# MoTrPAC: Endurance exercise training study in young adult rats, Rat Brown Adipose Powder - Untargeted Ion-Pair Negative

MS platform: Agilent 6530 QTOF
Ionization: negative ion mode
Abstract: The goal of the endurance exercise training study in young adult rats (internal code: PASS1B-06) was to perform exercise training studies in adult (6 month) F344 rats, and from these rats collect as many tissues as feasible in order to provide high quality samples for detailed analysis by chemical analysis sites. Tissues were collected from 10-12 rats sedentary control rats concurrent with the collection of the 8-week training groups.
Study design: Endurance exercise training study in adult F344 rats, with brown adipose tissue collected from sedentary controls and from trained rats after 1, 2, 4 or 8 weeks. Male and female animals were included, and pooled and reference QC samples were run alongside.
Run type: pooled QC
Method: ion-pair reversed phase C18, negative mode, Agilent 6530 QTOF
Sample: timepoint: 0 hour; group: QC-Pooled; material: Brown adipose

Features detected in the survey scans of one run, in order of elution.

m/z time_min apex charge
472.968 0.21 1.8e3 -
119.036 0.31 2.0e3 -
640.943 0.36 1.7e3 -
370.918 0.38 1.8e3 -
716.936 0.40 1.9e3 -
658.928 0.43 2.0e3 -
700.927 0.46 1.8e3 -
680.959 0.50 2.0e3 -
622.974 0.51 2.1e3 -
574.959 0.58 2.5e3 -
492.949 0.70 2.2e3 -
522.970 0.71 2.6e3 -
558.963 0.78 2.8e3 -
622.969 0.81 2.3e3 -
368.922 0.85 2.8e3 -
634.909 0.85 1.8e3 -
574.952 0.86 2.7e3 -
258.991 0.86 1.7e3 -
245.035 0.86 1.7e3 -
554.880 0.88 1.7e3 -
410.937 0.91 1.9e3 -
412.934 0.91 1.7e3 -
216.853 0.93 2.1e3 -
524.975 0.93 1.8e3 -
560.947 0.93 1.7e3 -
130.944 0.96 2.4e3 -
767.000 0.98 6.5e3 -
586.987 0.98 5.7e3 -
520.964 0.99 4.6e3 -
1131.962 1.03 2.9e3 -
782.976 1.04 5.4e3 -
1089.895 1.06 5.3e3 -
1132.939 1.06 5.2e3 -
1098.936 1.08 5.2e3 -
1180.950 1.08 4.8e3 -
1065.000 1.08 2.9e3 -
1187.966 1.08 2.8e3 -
968.923 1.08 2.8e3 -
700.951 1.09 8.1e3 -
716.927 1.09 7.4e3 -
